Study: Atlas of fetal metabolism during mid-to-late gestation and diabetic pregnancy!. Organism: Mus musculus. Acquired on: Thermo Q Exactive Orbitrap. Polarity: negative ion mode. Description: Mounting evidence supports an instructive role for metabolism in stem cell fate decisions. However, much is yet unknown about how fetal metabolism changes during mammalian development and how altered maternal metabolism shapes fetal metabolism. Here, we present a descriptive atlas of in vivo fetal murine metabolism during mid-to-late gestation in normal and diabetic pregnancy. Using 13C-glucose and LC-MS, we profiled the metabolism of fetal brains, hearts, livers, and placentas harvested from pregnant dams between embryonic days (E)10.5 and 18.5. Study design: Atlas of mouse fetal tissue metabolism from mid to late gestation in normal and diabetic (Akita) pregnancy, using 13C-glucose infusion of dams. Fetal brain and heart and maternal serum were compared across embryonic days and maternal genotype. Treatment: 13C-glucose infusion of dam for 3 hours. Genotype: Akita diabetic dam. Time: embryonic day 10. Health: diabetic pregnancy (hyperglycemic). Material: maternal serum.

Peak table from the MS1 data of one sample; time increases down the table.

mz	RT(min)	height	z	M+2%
96.973	10.35	2.3e4	-	-
554.120	10.35	2.1e4	-	-
525.930	10.35	2.0e4	-	-
180.941	10.35	1.9e4	-	-
184.968	10.35	1.8e4	-	-
358.954	10.35	1.6e4	-	-
171.076	10.35	1.4e4	-	-
88.002	10.35	1.2e4	-	-
310.042	10.35	1.1e4	-	-
174.936	10.41	4.2e5	-	-
194.934	10.41	3.2e5	-	-
96.948	10.41	2.5e5	-	-
138.969	10.41	2.0e5	-	-
96.933	10.41	1.9e5	-	-
194.853	10.41	1.8e5	-	-
136.938	10.41	1.5e5	1	13
182.935	10.41	9.9e4	-	-
254.903	10.41	8.2e4	-	-
194.962	10.41	5.6e4	-	-
96.971	10.41	5.4e4	-	-
96.945	10.41	4.7e4	-	-
194.888	10.41	4.3e4	-	-
96.985	10.41	4.1e4	-	-
96.963	10.41	3.6e4	-	-
184.932	10.41	3.4e4	-	-
152.916	10.41	2.9e4	-	-
102.018	10.41	2.8e4	-	-
232.873	10.41	2.7e4	-	-
182.995	10.41	2.6e4	-	-
136.951	10.41	2.5e4	-	-
175.936	10.41	2.4e4	-	-
94.969	10.41	2.1e4	-	-
182.976	10.41	2.1e4	-	-
534.785	10.41	2.0e4	-	-
111.018	10.41	2.0e4	-	-
220.146	10.41	2.0e4	-	-
205.158	10.41	1.9e4	-	-
490.816	10.41	1.7e4	-	-
303.457	10.41	1.7e4	-	-
94.982	10.41	1.5e4	-	-
134.046	10.41	1.5e4	-	-
358.866	10.41	1.5e4	-	-
472.818	10.41	1.5e4	-	-
123.900	10.41	1.4e4	-	-
223.027	10.41	1.1e4	-	-
236.892	10.41	1.0e4	-	-
195.925	10.47	4.5e5	-	-
336.857	10.47	3.1e5	-	-
96.948	10.47	2.8e5	-	-
412.840	10.47	2.2e5	1	24
96.983	10.47	2.1e5	-	-
98.963	10.47	1.9e5	-	-
176.915	10.47	1.8e5	-	-
97.958	10.47	1.8e5	-	-
96.970	10.47	1.8e5	-	-
254.893	10.47	1.7e5	-	-
434.811	10.47	1.5e5	1	34
218.904	10.47	1.5e5	-	-
434.823	10.47	1.5e5	-	-
292.894	10.47	1.5e5	-	-
96.962	10.47	1.5e5	-	-
232.882	10.47	1.3e5	-	-
183.998	10.47	1.0e5	-	-
330.840	10.47	9.7e4	-	-
182.971	10.47	9.0e4	-	-
330.849	10.47	8.9e4	-	-
503.980	10.47	7.8e4	-	-
96.961	10.47	6.8e4	-	-
456.805	10.47	6.8e4	-	-
466.970	10.47	6.4e4	-	-
198.918	10.47	6.0e4	-	-
532.787	10.47	5.8e4	-	-
96.963	10.47	5.7e4	-	-
352.831	10.47	5.2e4	-	-
198.926	10.47	4.2e4	-	-
236.883	10.47	4.0e4	-	-
428.817	10.47	4.0e4	-	-
338.853	10.47	3.8e4	-	-
168.962	10.47	3.5e4	-	-
182.974	10.47	3.1e4	-	-
97.963	10.47	3.1e4	-	-
217.908	10.47	3.0e4	-	-
450.799	10.47	3.0e4	-	-
623.930	10.47	2.9e4	-	-
218.912	10.47	2.6e4	-	-
374.841	10.47	2.6e4	-	-
196.891	10.47	2.5e4	-	-
272.904	10.47	2.4e4	-	-
450.786	10.47	2.4e4	-	-
197.921	10.47	2.3e4	-	-
525.962	10.47	2.3e4	-	-
218.893	10.47	2.0e4	-	-
352.869	10.47	2.0e4	-	-
217.896	10.47	1.8e4	-	-
246.960	10.47	1.8e4	-	-
316.879	10.47	1.7e4	-	-
622.931	10.47	1.6e4	-	-
408.009	10.47	1.3e4	-	-
104.042	10.47	1.1e4	-	-
338.861	10.47	1.0e4	-	-
194.954	10.52	1.9e5	-	-
216.896	10.52	1.2e5	-	-
308.047	10.52	1.0e5	-	-
336.845	10.52	6.0e4	-	-
184.966	10.52	4.9e4	-	-
96.953	10.52	4.2e4	-	-
134.914	10.52	3.7e4	-	-
294.885	10.52	2.1e4	-	-
275.016	10.52	2.0e4	-	-
185.153	10.52	1.9e4	-	-
472.779	10.52	1.8e4	-	-
127.050	10.52	1.5e4	-	-
156.938	10.52	1.5e4	-	-
155.070	10.52	1.3e4	-	-
141.090	10.52	1.2e4	-	-
155.106	10.52	1.2e4	-	-
129.037	10.52	1.0e4	-	-
118.940	10.58	3.4e5	-	-
85.028	10.58	2.8e5	1	-
194.935	10.58	2.0e5	-	-
176.018	10.58	1.1e5	-	-
238.878	10.58	6.2e4	-	-
238.891	10.58	5.9e4	-	-
258.991	10.58	4.7e4	-	-
96.951	10.58	4.0e4	-	-
88.039	10.58	3.0e4	-	-
488.952	10.58	3.0e4	-	-
96.965	10.58	2.7e4	-	-
442.015	10.58	2.6e4	-	-
358.838	10.58	2.3e4	-	-
110.023	10.58	1.4e4	-	-
169.122	10.58	1.2e4	-	-
310.955	10.64	1.2e5	-	-
87.007	10.64	8.3e4	-	-
132.028	10.64	3.5e4	-	-
394.965	10.64	3.5e4	-	-
182.929	10.64	3.4e4	-	-
238.107	10.64	2.7e4	-	-
186.112	10.64	2.2e4	-	-
228.204	10.64	1.7e4	-	-
169.085	10.64	1.3e4	-	-
170.081	10.64	1.2e4	-	-
168.029	10.64	9.3e3	-	-
190.947	10.70	3.1e5	1	-
310.966	10.70	2.4e5	-	-
191.001	10.70	1.1e5	-	-
190.983	10.70	1.0e5	-	-
182.989	10.70	8.9e4	-	-
182.955	10.70	8.0e4	-	-
332.936	10.70	5.3e4	-	-
182.980	10.70	3.1e4	-	-
524.960	10.70	2.9e4	-	-
157.049	10.70	2.7e4	-	-
326.942	10.70	2.6e4	-	-
312.953	10.70	2.5e4	-	-
128.070	10.70	1.5e4	-	-
167.052	10.70	9.5e3	-	-
372.969	10.75	2.1e5	1	-
293.996	10.75	1.4e5	-	-
182.937	10.75	9.6e4	-	-
116.927	10.75	9.5e4	-	-
343.993	10.75	8.8e4	-	-
147.028	10.75	6.8e4	-	-
371.973	10.75	5.4e4	-	-
167.990	10.75	4.4e4	-	-
270.979	10.75	3.3e4	-	-
95.004	10.75	3.1e4	-	-
450.946	10.75	2.9e4	-	-
182.943	10.75	2.7e4	-	-
144.998	10.75	2.7e4	-	-
424.075	10.75	2.6e4	-	-
312.962	10.75	2.5e4	-	-
402.106	10.75	2.5e4	-	-
169.010	10.75	2.3e4	-	-
154.997	10.75	2.1e4	-	-
105.934	10.75	2.0e4	-	-
114.017	10.75	1.9e4	-	-
221.181	10.75	1.5e4	-	-
521.054	10.75	1.4e4	-	-
213.021	10.75	1.3e4	-	-
184.944	10.75	1.3e4	-	-
268.955	10.75	1.3e4	-	-
127.038	10.75	9.2e3	-	-
191.046	10.80	4.4e5	1	-
191.027	10.80	4.2e5	1	-
191.090	10.80	3.5e5	1	-
87.007	10.80	3.3e5	1	-
405.027	10.80	3.1e5	1	18
190.950	10.80	2.4e5	1	-
213.989	10.80	1.9e5	-	-
252.980	10.80	1.8e5	1	7
597.040	10.80	1.7e5	1	29
217.014	10.80	1.6e5	-	-
126.987	10.80	1.5e5	1	15
426.983	10.80	1.4e5	-	-
426.996	10.80	1.3e5	1	-
502.991	10.80	1.1e5	1	-
168.998	10.80	8.3e4	-	-
114.995	10.80	7.2e4	-	-
427.985	10.80	7.1e4	-	-
